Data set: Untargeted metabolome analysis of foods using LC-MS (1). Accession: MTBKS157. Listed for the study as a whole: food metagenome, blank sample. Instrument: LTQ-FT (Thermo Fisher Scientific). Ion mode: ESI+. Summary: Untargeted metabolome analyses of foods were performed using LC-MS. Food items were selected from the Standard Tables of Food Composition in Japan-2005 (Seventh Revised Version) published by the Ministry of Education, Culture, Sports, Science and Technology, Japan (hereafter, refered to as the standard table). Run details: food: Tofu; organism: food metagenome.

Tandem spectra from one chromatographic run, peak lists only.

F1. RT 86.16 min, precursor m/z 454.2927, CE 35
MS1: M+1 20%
436.146 (100), 393.099 (6), 437.079 (3)

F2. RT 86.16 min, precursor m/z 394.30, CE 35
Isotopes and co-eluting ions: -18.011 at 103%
341.307 (100), 376.115 (30), 154.910 (27), 345.064 (17), 335.287 (13), 217.225 (12), 127.142 (10), 275.014 (9), 377.239 (8), 197.837 (7)

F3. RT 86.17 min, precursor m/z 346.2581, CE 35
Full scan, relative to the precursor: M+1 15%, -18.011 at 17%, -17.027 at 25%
293.277 (100), 328.299 (75), 279.145 (66), 157.069 (57), 310.385 (56), 329.259 (55), 311.072 (40), 235.177 (35), 150.968 (31), 191.210 (26)

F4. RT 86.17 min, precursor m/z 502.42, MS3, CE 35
443.407 (100), 307.410 (9), 166.151 (4)

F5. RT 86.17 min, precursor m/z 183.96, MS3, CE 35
85.971 (100), 124.818 (27), 166.228 (2)

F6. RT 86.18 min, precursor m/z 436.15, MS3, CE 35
393.182 (100), 417.711 (26), 282.215 (5), 209.030 (5), 419.264 (4), 418.489 (3), 239.153 (3)

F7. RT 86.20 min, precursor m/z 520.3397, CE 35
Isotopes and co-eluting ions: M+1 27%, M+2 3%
502.395 (100), 184.027 (71)

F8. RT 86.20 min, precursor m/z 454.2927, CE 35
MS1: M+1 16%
436.185 (100), 313.388 (52), 393.142 (13), 437.147 (4), 128.993 (3), 423.713 (2), 355.901 (2)

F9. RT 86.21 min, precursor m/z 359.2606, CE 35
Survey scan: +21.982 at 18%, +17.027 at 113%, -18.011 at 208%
341.330 (100), 251.044 (12), 265.216 (10), 323.276 (7), 216.867 (4), 158.947 (4), 233.109 (4), 290.999 (3), 297.132 (2), 111.094 (2)

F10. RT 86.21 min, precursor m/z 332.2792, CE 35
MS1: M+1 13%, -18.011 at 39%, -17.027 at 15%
314.299 (100), 315.048 (88), 279.269 (85), 283.095 (28), 300.996 (20), 227.168 (20), 122.953 (17), 253.174 (17), 207.076 (17), 156.988 (16)

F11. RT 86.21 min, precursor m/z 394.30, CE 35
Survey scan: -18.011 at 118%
376.171 (100), 358.972 (33), 341.346 (31), 377.448 (22), 280.211 (21), 304.232 (21), 317.090 (18), 128.974 (18), 343.198 (16), 285.246 (16)

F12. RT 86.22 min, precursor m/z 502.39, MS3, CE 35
443.297 (100), 263.386 (6), 166.049 (5), 161.100 (4), 459.599 (3), 201.202 (3), 181.208 (3)

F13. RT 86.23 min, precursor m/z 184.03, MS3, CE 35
85.986 (100), 125.088 (58), 59.953 (12), 70.777 (4)

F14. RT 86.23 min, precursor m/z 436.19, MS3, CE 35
393.059 (100), 418.305 (43), 313.418 (40), 353.406 (35), 173.116 (35), 328.098 (30), 389.911 (22), 281.876 (19), 400.034 (10)

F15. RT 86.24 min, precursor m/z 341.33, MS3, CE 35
323.447 (100), 251.363 (58), 159.124 (39), 233.280 (37), 163.174 (29), 187.174 (27), 173.024 (18), 183.152 (12), 197.157 (11), 121.128 (11)

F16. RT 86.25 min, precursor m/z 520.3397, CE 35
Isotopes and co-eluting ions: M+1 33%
502.446 (100), 183.985 (85), 501.831 (5)

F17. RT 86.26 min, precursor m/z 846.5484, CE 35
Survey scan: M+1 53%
829.488 (100), 810.380 (94), 828.717 (94), 811.367 (86), 728.548 (78), 688.551 (69), 729.523 (37), 689.612 (36), 792.714 (32), 477.032 (18)

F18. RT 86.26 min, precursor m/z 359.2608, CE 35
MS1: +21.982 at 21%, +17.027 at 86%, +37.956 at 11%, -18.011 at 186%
341.223 (100), 265.223 (14), 323.371 (7), 247.140 (6), 342.042 (3)

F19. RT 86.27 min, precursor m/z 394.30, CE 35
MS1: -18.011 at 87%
376.449 (100), 341.335 (99), 385.051 (35), 377.449 (35), 358.899 (27), 317.256 (21), 247.225 (19), 213.261 (17), 264.222 (15), 351.082 (13)

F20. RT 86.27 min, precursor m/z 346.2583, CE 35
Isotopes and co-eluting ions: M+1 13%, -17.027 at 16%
328.219 (100), 328.950 (38), 310.280 (31), 275.038 (26), 311.027 (22), 296.854 (18), 283.079 (13), 315.348 (13), 255.232 (11), 249.197 (8)

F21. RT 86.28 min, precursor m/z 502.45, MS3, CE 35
443.468 (100), 434.509 (7), 474.228 (4), 455.925 (4), 319.265 (3), 180.948 (3)

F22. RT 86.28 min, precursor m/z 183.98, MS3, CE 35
86.008 (100), 124.876 (54), 52.459 (15), 59.764 (14), 165.756 (4)

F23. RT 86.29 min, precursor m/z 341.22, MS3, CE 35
323.311 (100), 251.265 (59), 233.154 (47), 247.226 (27), 121.121 (27), 273.268 (24), 313.251 (22), 294.182 (21), 165.185 (15), 130.837 (14)

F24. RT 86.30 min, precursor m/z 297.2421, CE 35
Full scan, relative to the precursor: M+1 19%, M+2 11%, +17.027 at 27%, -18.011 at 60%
279.173 (100), 239.161 (12), 197.190 (6), 183.007 (5), 237.132 (4), 221.092 (4), 211.085 (4), 225.241 (3), 261.033 (3), 252.983 (3)

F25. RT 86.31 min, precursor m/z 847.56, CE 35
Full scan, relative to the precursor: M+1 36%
828.474 (100), 688.488 (99), 829.582 (83), 810.540 (54), 689.439 (48), 811.550 (40), 728.490 (37), 729.541 (22), 792.487 (14), 793.501 (13)

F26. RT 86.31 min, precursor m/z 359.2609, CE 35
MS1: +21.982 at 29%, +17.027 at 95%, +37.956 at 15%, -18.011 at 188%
341.206 (100), 251.315 (34), 265.330 (17), 342.216 (4), 337.870 (4), 273.318 (3), 323.373 (3), 327.854 (3), 235.139 (3), 324.310 (2)

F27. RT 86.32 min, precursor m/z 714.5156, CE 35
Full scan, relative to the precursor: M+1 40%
494.410 (100), 543.352 (82), 697.370 (77), 685.082 (55), 683.395 (54), 290.722 (19)

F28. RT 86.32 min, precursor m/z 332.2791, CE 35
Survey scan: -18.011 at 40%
314.062 (100), 315.058 (92), 279.169 (73), 169.203 (38), 255.905 (20), 283.306 (20), 271.866 (18), 254.872 (17), 183.191 (16), 211.170 (16)

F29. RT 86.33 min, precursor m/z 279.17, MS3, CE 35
261.333 (100), 243.255 (62), 168.829 (30), 183.023 (24), 233.180 (23), 237.189 (22), 197.168 (22), 107.036 (21), 221.385 (17), 120.969 (17)

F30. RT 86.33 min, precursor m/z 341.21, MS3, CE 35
323.340 (100), 233.222 (92), 251.241 (64), 173.021 (50), 187.175 (40), 134.964 (31), 107.104 (30), 247.419 (24), 158.995 (23), 324.209 (21)

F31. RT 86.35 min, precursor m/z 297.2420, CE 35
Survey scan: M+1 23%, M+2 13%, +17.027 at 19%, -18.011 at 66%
279.280 (100), 239.185 (11), 197.062 (5), 261.159 (5), 237.298 (4), 211.135 (4), 183.003 (3), 221.248 (3), 225.208 (3), 251.165 (3)

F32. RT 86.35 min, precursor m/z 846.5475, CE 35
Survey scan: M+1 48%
828.596 (100), 810.483 (86), 829.563 (71), 728.538 (65), 811.659 (60), 729.445 (37), 689.494 (36), 688.519 (26), 746.465 (26), 792.504 (23)

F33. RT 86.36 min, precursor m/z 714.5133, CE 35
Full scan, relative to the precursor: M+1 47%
575.548 (100), 610.396 (82), 696.455 (82), 291.909 (48)

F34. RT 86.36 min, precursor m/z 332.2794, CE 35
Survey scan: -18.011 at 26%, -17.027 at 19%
315.263 (100), 287.306 (30), 283.109 (27), 247.122 (19), 248.113 (14), 205.205 (13), 235.209 (12), 241.241 (10), 121.068 (9), 253.133 (6)

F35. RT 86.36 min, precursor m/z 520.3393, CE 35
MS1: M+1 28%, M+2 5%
503.399 (100), 184.037 (84), 502.392 (38), 185.080 (9), 475.105 (6), 439.723 (4), 485.480 (4), 497.786 (4), 257.272 (3), 463.194 (3)

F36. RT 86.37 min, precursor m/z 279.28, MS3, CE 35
261.285 (100), 221.090 (60), 243.190 (48), 168.994 (45), 183.111 (43), 237.308 (31), 219.163 (30), 203.115 (21), 108.948 (19), 95.030 (18)

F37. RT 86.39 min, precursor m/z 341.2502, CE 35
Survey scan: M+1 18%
323.286 (100), 305.314 (4), 135.096 (3), 245.296 (2), 172.927 (2), 299.334 (2)

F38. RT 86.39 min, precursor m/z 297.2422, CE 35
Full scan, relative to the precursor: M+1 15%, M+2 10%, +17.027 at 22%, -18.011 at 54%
279.300 (100), 239.182 (14), 197.085 (4), 211.158 (4), 261.264 (4), 237.250 (3), 225.120 (3), 251.285 (3), 183.037 (2), 221.104 (2)

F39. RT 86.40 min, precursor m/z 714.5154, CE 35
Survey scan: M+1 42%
696.753 (100), 697.756 (41), 669.665 (34), 624.343 (27), 642.224 (23), 361.342 (18), 694.325 (16), 592.492 (16), 421.226 (15), 678.289 (13)

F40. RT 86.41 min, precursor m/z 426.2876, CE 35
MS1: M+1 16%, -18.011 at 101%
408.151 (100), 409.093 (20), 395.103 (20), 390.456 (16), 384.960 (15), 411.494 (12), 391.292 (8), 357.391 (7), 366.057 (7), 407.186 (7)

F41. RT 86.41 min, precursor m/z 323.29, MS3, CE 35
305.328 (100), 183.143 (56), 245.232 (26), 247.347 (26), 197.102 (25), 169.044 (21), 277.292 (14), 295.281 (11), 157.081 (10), 287.161 (10)

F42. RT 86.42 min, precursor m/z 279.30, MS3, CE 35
261.181 (100), 243.104 (61), 221.199 (33), 183.087 (28), 122.975 (28), 132.986 (17), 237.077 (15), 147.037 (15), 175.090 (14), 135.038 (14)

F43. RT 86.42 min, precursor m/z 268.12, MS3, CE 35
212.113 (100), 252.201 (5), 183.997 (3)

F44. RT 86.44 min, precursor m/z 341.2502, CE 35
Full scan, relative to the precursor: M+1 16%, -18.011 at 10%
323.350 (100), 247.270 (5), 135.046 (3), 245.194 (3), 305.360 (3), 299.190 (2)

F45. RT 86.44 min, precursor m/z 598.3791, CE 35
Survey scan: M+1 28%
401.108 (100), 507.264 (8), 408.256 (6), 418.102 (5), 562.654 (2)

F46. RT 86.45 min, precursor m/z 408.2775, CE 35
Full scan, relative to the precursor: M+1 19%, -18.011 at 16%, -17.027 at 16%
373.195 (100), 391.227 (88), 341.314 (68), 323.289 (54), 389.851 (38), 309.035 (38), 367.384 (36), 355.325 (35), 287.065 (31), 265.225 (29)

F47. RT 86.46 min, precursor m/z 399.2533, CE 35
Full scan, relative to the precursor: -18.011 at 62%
335.133 (100), 239.023 (24), 126.967 (6), 334.369 (5), 383.257 (5), 364.903 (4), 317.288 (3), 237.116 (2)

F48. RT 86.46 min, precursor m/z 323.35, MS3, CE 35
183.126 (100), 305.121 (41), 225.365 (33), 211.201 (30), 197.108 (23), 171.271 (23), 276.946 (22), 295.592 (19), 156.925 (15), 267.276 (14)

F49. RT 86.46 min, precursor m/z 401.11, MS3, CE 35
335.233 (100), 214.669 (31), 239.209 (18), 383.237 (14), 346.429 (12)

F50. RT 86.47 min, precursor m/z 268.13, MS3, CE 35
212.138 (100), 252.149 (7)

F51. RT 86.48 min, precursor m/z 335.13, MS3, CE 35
317.343 (100), 275.481 (37), 277.392 (21), 307.290 (20), 293.346 (19), 237.049 (15), 173.103 (10), 105.062 (9), 279.293 (9), 109.053 (9)

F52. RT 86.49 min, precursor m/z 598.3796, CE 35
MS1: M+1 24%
401.285 (100), 335.309 (5), 563.176 (5), 546.082 (3), 562.295 (2), 579.972 (2), 383.324 (2)

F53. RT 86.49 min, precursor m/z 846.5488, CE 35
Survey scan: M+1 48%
828.594 (100), 688.496 (78), 728.427 (43), 810.467 (38), 792.522 (10), 527.042 (5), 746.198 (4), 769.414 (2)

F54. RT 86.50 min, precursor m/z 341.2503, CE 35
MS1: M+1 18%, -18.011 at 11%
323.254 (100), 247.282 (7), 295.276 (4), 245.019 (3), 211.078 (3), 217.251 (2), 172.965 (2), 299.321 (2)

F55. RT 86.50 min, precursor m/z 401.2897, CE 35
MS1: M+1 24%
335.190 (100), 239.105 (22), 383.162 (12), 334.347 (8), 365.273 (2)

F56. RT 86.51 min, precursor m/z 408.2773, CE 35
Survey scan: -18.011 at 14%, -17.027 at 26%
367.450 (100), 391.317 (93), 217.123 (67), 341.392 (60), 259.972 (58), 267.025 (53), 183.017 (52), 366.290 (51), 304.210 (46), 157.040 (44)

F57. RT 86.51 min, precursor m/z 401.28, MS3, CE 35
335.173 (100), 239.137 (21), 383.247 (5), 279.454 (4)

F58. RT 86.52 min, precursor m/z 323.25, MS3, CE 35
305.244 (100), 183.058 (32), 295.416 (27), 197.152 (25), 247.296 (22), 169.043 (11), 243.401 (11), 277.264 (10), 269.407 (7), 135.201 (6)

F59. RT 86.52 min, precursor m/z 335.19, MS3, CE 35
317.363 (100), 293.107 (25), 275.425 (25), 307.419 (15), 250.896 (12), 265.155 (8), 261.245 (6), 237.166 (5), 277.132 (4)

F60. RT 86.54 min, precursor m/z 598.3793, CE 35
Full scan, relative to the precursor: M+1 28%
401.190 (100), 563.013 (5), 335.256 (4), 383.447 (3), 581.236 (3), 579.142 (2), 348.068 (2)
